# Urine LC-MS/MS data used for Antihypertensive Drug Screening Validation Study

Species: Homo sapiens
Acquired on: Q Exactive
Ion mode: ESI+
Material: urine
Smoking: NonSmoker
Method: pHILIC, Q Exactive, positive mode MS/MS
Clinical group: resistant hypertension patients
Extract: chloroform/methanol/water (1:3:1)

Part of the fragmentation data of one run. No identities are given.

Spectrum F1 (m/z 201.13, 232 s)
peak_mz;RA
91.0544;5
92.0573;4
106.0734;9
113.0602;5
120.0890;5
123.0808;5
124.0842;16
148.0837;23
159.1577;17
160.1600;40
165.0910;5
166.0951;100
184.1054;29

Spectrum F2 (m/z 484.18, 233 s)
peak_mz;RA
70.0650;4
89.0596;5
91.0544;4
147.0567;4
174.0903;3
177.0647;16
189.0760;4
203.0915;5
204.0779;12
205.0714;12
217.0712;43
218.0792;4
220.0938;5
221.1038;16
229.0712;17
231.0869;44
232.0965;5
233.0789;3
233.1024;100
245.1058;24
246.1089;10
247.1196;37
255.2083;5
273.2201;3
274.1305;4
284.0703;3
290.1606;97
440.1945;47

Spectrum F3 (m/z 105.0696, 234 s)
peak_mz;RA
53.0389;11
79.0545;36
99.1111;5
103.0536;9
105.0703;100

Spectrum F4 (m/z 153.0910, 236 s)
peak_mz;RA
55.0543;7
91.0546;14
93.0701;26
95.0486;14
110.0598;3
111.0809;100
153.0915;13

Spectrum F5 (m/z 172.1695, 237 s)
peak_mz;RA
53.0023;2
57.0702;9
60.0445;19
74.0965;3
112.0668;1
114.1525;1
116.1068;22
130.1587;15
162.9156;1
172.1694;100

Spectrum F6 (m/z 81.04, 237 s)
peak_mz;RA
53.9978;28
54.0343;100

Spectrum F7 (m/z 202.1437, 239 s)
peak_mz;RA
55.0545;10
114.1282;100
156.1390;16
160.1332;23

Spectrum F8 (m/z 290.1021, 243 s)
peak_mz;RA
103.0546;3
115.0543;100
143.0490;21
159.0434;4
171.0437;12
173.0600;3
201.0537;76

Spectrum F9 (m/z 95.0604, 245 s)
peak_mz;RA
53.9979;100
54.0344;81
67.0289;4
95.0601;11

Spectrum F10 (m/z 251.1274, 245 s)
peak_mz;RA
53.0389;8
55.0183;7
55.0543;7
59.0495;40
67.0545;17
79.0538;14
81.0697;23
85.0651;3
91.0544;30
93.0700;3
103.0546;9
105.0702;17
117.0907;7
119.0486;11
119.0855;5
121.0647;3
123.0807;3
123.1174;14
141.1276;4
147.0802;100
148.0887;11
148.1126;3
149.0972;7
151.0746;38
193.0862;61
205.1242;30
233.1193;3

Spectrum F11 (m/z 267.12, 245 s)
peak_mz;RA
65.0388;3
69.0334;3
91.0544;15
98.9840;100
116.9946;4
119.0498;33

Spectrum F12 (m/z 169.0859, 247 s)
peak_mz;RA
69.0336;39
79.0538;5
81.0697;18
83.0492;3
85.0650;13
99.0802;14
105.0703;5
109.0646;61
111.0443;100
111.1164;4
121.9655;18
123.0807;44
123.9636;6
127.0751;62
130.0502;4
143.0180;5
144.9814;5
151.0746;24
151.1118;4
153.0920;4
158.1549;24
164.0376;11
169.0851;96

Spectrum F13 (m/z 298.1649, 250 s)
peak_mz;RA
55.0547;6
91.0542;16
115.0540;8
117.0699;36
119.0855;4
131.0861;5
145.0653;12
159.1171;100
263.1285;8

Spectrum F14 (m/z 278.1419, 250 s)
peak_mz;RA
55.0544;100
56.0499;31
58.9954;30
67.0544;17
69.0700;14
76.0214;42
79.0545;6
81.0696;16
84.0445;50
88.0393;15
91.0544;17
97.1013;51
99.0438;16
105.0008;7
105.0703;8
109.1013;13
116.0166;6
122.0269;98
130.0502;96
133.1005;20
148.0426;6
151.1118;7
161.0968;6
162.0219;21
164.0375;65
207.1023;26
225.1114;8
243.1225;8

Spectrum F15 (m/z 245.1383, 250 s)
peak_mz;RA
53.0389;4
55.0179;3
55.0543;12
67.0544;14
79.0538;19
81.0696;17
83.0492;14
91.0544;21
93.0702;39
95.0487;4
95.0856;5
101.0598;4
105.0693;13
107.0857;25
114.1270;3
115.8780;3
119.0855;3
121.1011;50
127.1131;3
129.0544;4
135.1170;18
145.1005;22
163.1112;33
181.1220;100
199.1341;6
209.1189;8
227.1270;17

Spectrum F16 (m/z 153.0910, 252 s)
peak_mz;RA
55.0543;5
91.0544;17
93.0700;20
95.0495;13
110.0598;5
111.0809;100
135.0812;4
153.0902;7

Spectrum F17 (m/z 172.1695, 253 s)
peak_mz;RA
53.0023;2
57.0703;11
60.0445;19
62.9294;1
67.0545;1
74.0965;1
96.0345;1
107.9506;1
112.0758;1
116.1069;20
130.1588;17
140.9941;1
172.1694;100

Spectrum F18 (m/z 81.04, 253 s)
peak_mz;RA
53.9979;34
54.0344;100

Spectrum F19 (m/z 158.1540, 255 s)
peak_mz;RA
53.0027;2
57.0703;19
59.0494;7
98.0961;2
102.0912;34
112.1130;1
158.1531;100

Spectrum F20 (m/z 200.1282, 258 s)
peak_mz;RA
53.0023;4
55.0545;60
56.0499;17
67.0546;18
69.0701;40
76.0397;27
79.0538;5
81.0703;5
83.0859;12
91.0535;10
94.0650;4
95.0857;54
97.1012;30
102.0910;5
105.0703;6
107.0857;3
112.1119;100
119.0855;3
123.0807;19
125.0962;24
147.0803;9
154.1229;25
158.1173;39
158.1531;10
159.1574;45
165.0907;60
183.1010;9
200.1284;31

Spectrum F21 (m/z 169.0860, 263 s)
peak_mz;RA
55.0547;5
67.0539;4
69.0335;33
79.0539;11
81.0447;3
81.0697;25
83.0493;5
85.0651;12
95.0856;5
99.0438;4
99.0803;14
100.0755;12
107.0857;7
109.0645;60
110.0598;18
111.0443;100
123.0807;51
123.1170;6
127.0751;74
128.1071;7
151.0749;19
152.0713;4
169.0851;83

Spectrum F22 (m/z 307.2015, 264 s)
peak_mz;RA
55.0183;4
55.0547;17
79.0544;4
81.0697;3
83.0851;11
91.0544;3
94.0651;4
105.0702;5
107.0732;10
108.0806;12
109.0883;5
119.0856;3
121.0889;4
122.0960;99
126.0916;6
136.1117;4
164.1076;10
182.1181;100
247.1821;18
307.2006;10

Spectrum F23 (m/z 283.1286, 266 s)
peak_mz;RA
56.0499;5
57.0337;4
67.0545;3
79.0540;6
81.0698;5
83.0600;5
84.0446;46
91.0546;5
94.0416;8
95.0488;4
109.0646;100
129.0653;5
130.0502;39
137.0594;38
147.0766;6
154.0868;12

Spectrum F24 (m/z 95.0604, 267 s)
peak_mz;RA
53.9978;100
54.0344;72
95.0602;12

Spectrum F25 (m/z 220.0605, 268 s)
peak_mz;RA
62.9291;6
65.0387;5
89.0382;23
91.0545;34
103.0547;4
105.0336;3
116.0500;17
117.0573;14
118.0655;47
131.0492;4
134.0597;3
145.0280;3
146.0605;40
160.0394;4
162.0553;3
173.0471;4
174.0555;47
187.8834;13
192.0652;67
196.8825;7
210.9001;3
220.0598;100

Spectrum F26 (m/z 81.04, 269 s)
peak_mz;RA
53.9979;40
54.0344;100

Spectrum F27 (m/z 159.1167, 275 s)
peak_mz;RA
55.0548;6
72.0806;3
81.0697;3
91.0546;42
105.0704;4
115.0543;29
117.0704;100
129.0698;13
131.0862;5
141.1103;4
144.0933;3
159.1176;49

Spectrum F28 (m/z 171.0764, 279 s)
peak_mz;RA
56.0499;9
84.0445;100
125.1075;11
130.0501;54

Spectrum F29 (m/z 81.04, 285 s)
peak_mz;RA
53.9978;34
54.0343;100

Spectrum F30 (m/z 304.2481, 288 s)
peak_mz;RA
53.0028;4
55.0544;15
60.0810;3
69.0701;76
83.0855;4
85.0287;36
111.1165;100
199.1687;14

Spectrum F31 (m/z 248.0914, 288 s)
peak_mz;RA
56.0500;10
65.0388;6
69.0700;4
84.0446;100
91.0545;72
92.0573;4
102.0548;11
122.0269;3
130.0503;87
137.0793;4
153.1285;5
231.1402;6

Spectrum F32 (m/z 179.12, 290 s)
peak_mz;RA
69.0700;4
91.0545;5
93.0701;16
115.0942;5
120.0801;55
122.0832;7
131.1061;4
132.0653;3
137.1081;100
161.1082;68
179.1183;20

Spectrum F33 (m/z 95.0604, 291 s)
peak_mz;RA
53.9978;100
54.0343;57
68.0497;3
95.0601;18

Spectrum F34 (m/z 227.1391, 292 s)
peak_mz;RA
55.0545;47
67.0539;4
70.0651;57
76.0389;3
79.0538;5
81.0697;3
83.0853;100
91.0544;3
98.0602;5
100.1116;9
105.0693;3
111.0799;22
125.0708;69
135.0917;4
153.0669;5
186.1127;27
199.0862;5
209.1280;50
227.1406;30

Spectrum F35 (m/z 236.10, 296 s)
peak_mz;RA
62.9291;22
64.9276;24
130.0505;4
131.0523;3
171.8692;5
177.0581;4
189.8800;100
212.8981;55

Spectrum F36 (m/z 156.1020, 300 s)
peak_mz;RA
55.0179;16
55.0543;7
56.0498;6
58.0656;10
67.0545;13
69.0700;6
82.0653;5
83.0493;14
84.0445;13
84.0810;6
86.0961;14
94.0650;7
95.0487;6
95.0848;4
96.0444;7
96.0810;13
97.0522;6
98.0602;4
100.0395;5
110.0598;5
110.0960;7
111.0443;5
112.0760;100
114.0554;5
115.0953;4
138.0911;49
139.0751;4
156.1020;79

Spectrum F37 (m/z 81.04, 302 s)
peak_mz;RA
53.9978;34
54.0343;100

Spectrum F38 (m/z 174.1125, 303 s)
peak_mz;RA
53.0027;3
55.0547;10
56.0498;6
57.0701;16
58.0655;14
64.9274;11
69.0335;3
69.0700;6
70.0650;11
71.0493;26
72.0445;12
72.0805;4
86.0597;13
86.0960;80
98.0602;6
99.0438;3
100.0394;11
100.0754;100
109.9482;9
110.0960;19
128.0494;5
128.1069;78
130.0658;15
132.1027;20
138.0910;9
146.0600;24
156.1018;96
174.1120;42

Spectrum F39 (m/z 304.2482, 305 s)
peak_mz;RA
53.0026;6
55.0545;14
69.0702;76
83.0852;3
85.0288;19
111.1166;100
199.1689;12

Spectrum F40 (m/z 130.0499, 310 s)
peak_mz;RA
56.0498;13
84.0446;100
112.0758;7
130.0503;7

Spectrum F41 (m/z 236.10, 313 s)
peak_mz;RA
55.0545;3
62.9291;22
64.9276;22
130.0501;4
131.0519;5
171.8692;5
177.0581;4
189.8800;100
212.8981;52

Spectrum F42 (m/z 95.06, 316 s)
peak_mz;RA
53.9978;100
54.0343;66
95.0600;21

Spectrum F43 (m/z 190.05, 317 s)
peak_mz;RA
89.0382;18
116.0498;27
134.0595;5
148.0752;8
162.0552;100
172.0963;5
190.0488;40

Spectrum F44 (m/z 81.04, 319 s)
peak_mz;RA
53.9977;37
54.0343;100

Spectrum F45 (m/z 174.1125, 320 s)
peak_mz;RA
55.0543;6
56.0498;8
58.0651;13
64.9274;13
69.0700;3
70.0650;18
71.0491;34
72.0440;5
72.0805;3
82.0653;3
86.0605;24
86.0967;23
91.9385;4
98.0602;13
100.0395;12
100.0756;83
101.0599;3
109.9482;7
110.0971;20
115.0953;5
126.0622;4
128.1071;50
130.0658;12
132.1027;5
138.0910;16
146.0603;22
156.1018;100
174.1119;54

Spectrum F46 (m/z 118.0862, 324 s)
peak_mz;RA
53.0390;5
58.0653;100
72.0446;10
76.0755;64
100.0757;52
118.0859;12

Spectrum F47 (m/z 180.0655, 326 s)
peak_mz;RA
53.0391;18
91.0552;5
95.0488;6
105.0336;100
129.0656;7
130.0502;37
147.0766;5

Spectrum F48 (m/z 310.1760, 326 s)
peak_mz;RA
56.0499;5
83.0601;7
84.0445;74
85.0287;11
91.0544;49
129.0655;15
130.0502;100
136.0756;14
147.0770;11
247.1077;5
248.0905;7
265.1161;14

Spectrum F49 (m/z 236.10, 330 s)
peak_mz;RA
62.9295;22
64.9276;24
130.0503;5
131.0521;5
171.8691;5
177.0576;5
189.8800;100
212.8980;56

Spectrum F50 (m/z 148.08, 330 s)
peak_mz;RA
64.9276;100
85.0480;13
91.0544;3
103.0537;15
106.0651;6
106.9576;4
120.0803;13
123.9639;42
124.9677;27
130.0644;10

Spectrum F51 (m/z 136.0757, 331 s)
peak_mz;RA
65.0387;4
91.0543;100
136.0755;12
